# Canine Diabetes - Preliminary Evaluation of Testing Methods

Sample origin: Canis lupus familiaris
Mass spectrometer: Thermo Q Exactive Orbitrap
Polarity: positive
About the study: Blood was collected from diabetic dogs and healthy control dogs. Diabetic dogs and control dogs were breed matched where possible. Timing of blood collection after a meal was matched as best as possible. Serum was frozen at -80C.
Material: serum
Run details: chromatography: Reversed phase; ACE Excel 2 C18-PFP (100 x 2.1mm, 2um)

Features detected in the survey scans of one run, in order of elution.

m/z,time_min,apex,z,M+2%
97.052,17.01,4.6e5,-,-
162.090,17.01,2.8e5,-,-
175.098,17.01,2.6e5,-,-
177.077,17.01,1.9e5,-,-
178.084,17.02,2.9e5,-,-
165.077,17.02,2.2e5,-,-
147.066,17.02,2.1e5,-,-
84.064,17.02,1.1e6,-,-
123.055,17.02,1.1e6,-,-
72.044,17.02,5.6e5,-,-
84.044,17.02,4.0e5,-,-
154.097,17.02,3.5e5,-,-
114.068,17.02,2.7e5,-,-
80.049,17.02,2.3e5,-,-
100.039,17.03,1.2e6,-,-
166.097,17.03,1.1e6,-,-
151.074,17.03,1.1e6,-,-
110.047,17.03,9.1e5,-,-
206.116,17.03,6.5e5,1,-
181.108,17.03,2.7e5,-,-
139.074,17.03,2.4e5,-,-
169.084,17.03,2.2e5,-,-
141.079,17.03,1.9e5,-,-
150.090,17.03,1.7e5,-,-
100.063,17.03,8.3e5,-,-
200.092,17.03,3.6e5,-,-
82.048,17.03,8.1e5,-,-
136.050,17.03,3.5e5,-,-
194.116,17.03,2.9e5,-,-
191.092,17.03,2.8e5,-,-
159.066,17.03,2.7e5,-,-
109.040,17.03,2.1e5,-,-
141.066,17.03,1.8e5,-,-
135.066,17.03,1.7e5,-,-
119.081,17.03,1.7e5,-,-
97.076,17.04,8.1e5,-,-
165.089,17.04,6.0e5,-,-
126.074,17.04,5.3e5,1,-
138.102,17.04,4.0e5,-,-
126.078,17.05,1.3e6,1,-
108.056,17.05,5.8e5,-,-
189.113,17.05,3.9e5,1,5
166.085,17.05,2.6e5,-,-
109.063,17.06,3.9e5,-,-
215.116,17.06,3.1e5,-,-
100.052,17.06,1.9e5,-,-
82.048,17.08,1.2e6,-,-
229.131,17.08,6.9e5,-,-
137.094,17.08,2.3e5,-,-
164.100,17.08,1.9e5,-,-
111.079,17.08,8.6e5,-,-
122.047,17.08,2.0e5,-,-
79.042,17.08,1.7e5,-,-
149.094,17.09,1.3e6,1,-
243.134,17.09,7.8e5,1,-
220.119,17.09,6.9e5,1,-
106.052,17.09,2.8e5,-,-
188.105,17.09,6.6e5,-,-
137.082,17.09,5.5e5,-,-
134.066,17.10,6.7e5,-,-
190.108,17.10,6.2e5,-,-
203.112,17.10,5.3e5,1,-
166.061,17.11,2.8e5,-,-
180.089,17.13,2.0e5,-,-
153.102,17.15,1.2e6,-,-
113.071,17.15,1.1e6,1,-
139.086,17.15,1.1e6,1,-
84.044,17.15,1.0e6,-,-
167.117,17.15,8.5e5,1,-
151.086,17.15,7.4e5,1,-
141.102,17.15,6.5e5,-,-
136.076,17.15,6.4e5,-,-
201.102,17.15,5.6e5,-,-
115.050,17.15,5.4e5,1,-
127.086,17.15,5.3e5,-,-
122.059,17.15,5.2e5,-,-
86.096,17.15,4.9e5,-,-
150.079,17.15,4.3e5,-,-
209.091,17.15,4.2e5,-,-
179.117,17.15,4.1e5,-,-
181.133,17.15,4.0e5,-,-
153.066,17.15,3.9e5,-,-
150.066,17.15,3.7e5,-,-
169.097,17.15,3.7e5,-,-
177.102,17.15,3.4e5,-,-
141.066,17.15,3.4e5,-,-
157.097,17.15,3.4e5,-,-
97.040,17.15,3.0e5,-,-
197.128,17.15,3.0e5,-,-
183.112,17.15,3.0e5,-,-
143.081,17.15,2.9e5,-,-
181.097,17.15,2.8e5,-,-
210.148,17.15,2.8e5,-,-
151.050,17.15,2.0e5,-,-
166.108,17.15,1.9e5,-,-
178.097,17.15,1.9e5,-,-
171.112,17.15,1.8e5,-,-
211.107,17.15,1.8e5,-,-
189.065,17.15,1.7e5,-,-
113.060,17.15,1.7e5,-,-
119.060,17.16,8.8e5,-,-
195.149,17.16,8.4e5,1,-
137.071,17.16,8.2e5,-,-
120.081,17.16,7.8e5,-,-
123.055,17.16,7.5e5,1,-
165.102,17.16,6.5e5,-,-
109.076,17.16,6.4e5,1,-
80.049,17.16,6.3e5,-,-
125.107,17.16,6.3e5,-,-
110.060,17.16,5.9e5,-,-
187.086,17.16,5.8e5,1,-
133.076,17.16,5.5e5,-,-
96.044,17.16,5.4e5,-,-
155.117,17.16,5.3e5,1,-
193.133,17.16,5.0e5,1,-
122.096,17.16,4.3e5,-,-
84.081,17.16,4.3e5,-,-
124.076,17.16,4.2e5,-,-
163.086,17.16,4.1e5,-,-
196.133,17.16,3.9e5,-,-
168.102,17.16,3.9e5,-,-
146.060,17.16,3.8e5,-,-
209.164,17.16,3.7e5,-,-
108.080,17.16,3.6e5,-,-
118.065,17.16,3.6e5,-,-
151.123,17.16,3.6e5,-,-
139.123,17.16,3.6e5,-,-
195.112,17.16,3.5e5,-,-
159.091,17.16,3.5e5,-,-
121.076,17.16,3.4e5,-,-
111.091,17.16,3.4e5,-,-
163.050,17.16,3.4e5,-,-
193.097,17.16,3.3e5,-,-
116.107,17.16,3.3e5,-,-
126.091,17.16,3.2e5,-,-
191.117,17.16,3.2e5,-,-
147.091,17.16,3.1e5,-,-
154.086,17.16,3.0e5,-,-
148.075,17.16,3.0e5,-,-
100.075,17.16,2.9e5,-,-
137.107,17.16,2.9e5,-,-
134.060,17.16,2.8e5,-,-
199.086,17.16,2.8e5,-,-
114.091,17.16,2.7e5,-,-
147.055,17.16,2.7e5,-,-
189.102,17.16,2.6e5,-,-
145.076,17.16,2.6e5,-,-
82.029,17.16,2.4e5,-,-
207.112,17.16,2.4e5,-,-
192.113,17.16,2.3e5,-,-
175.086,17.16,2.2e5,-,-
201.065,17.16,2.2e5,-,-
132.080,17.16,2.2e5,-,-
207.148,17.16,2.2e5,-,-
138.091,17.16,2.1e5,-,-
173.107,17.16,2.1e5,-,-
209.128,17.16,2.1e5,-,-
70.065,17.16,2.0e5,-,-
136.112,17.16,2.0e5,-,-
108.044,17.16,2.0e5,-,-
173.071,17.16,2.0e5,-,-
114.055,17.16,2.0e5,-,-
190.097,17.16,1.9e5,-,-
163.122,17.16,1.9e5,-,-
169.133,17.16,1.9e5,-,-
187.049,17.16,1.8e5,-,-
164.082,17.16,1.8e5,-,-
206.128,17.16,1.8e5,-,-
243.148,17.16,1.7e5,-,-
177.066,17.16,1.7e5,-,-
205.133,17.16,1.7e5,-,-
107.049,17.16,9.4e5,-,-
130.065,17.16,6.7e5,-,-
179.154,17.16,1.9e5,-,-
85.065,17.16,1.8e5,-,-
82.065,17.17,2.6e5,-,-
96.055,17.17,2.8e5,-,-
91.029,17.17,2.5e5,-,-
95.056,17.18,6.9e5,-,-
162.079,17.18,3.7e5,-,-
175.098,17.18,1.9e5,-,-
108.064,17.18,4.5e5,-,-
91.029,17.27,2.8e5,-,-
92.037,17.28,5.7e5,-,-
97.040,17.28,2.7e5,-,-
84.068,17.28,8.9e5,-,-
84.056,17.28,3.1e5,-,-
152.082,17.29,4.1e5,-,-
113.066,17.31,2.3e5,-,-
86.023,17.34,1.9e5,-,-
86.024,17.36,2.0e5,-,-
86.023,17.38,2.4e5,-,-
86.023,17.43,2.8e5,-,-
86.023,17.45,3.2e5,-,-
86.024,17.47,3.2e5,-,-
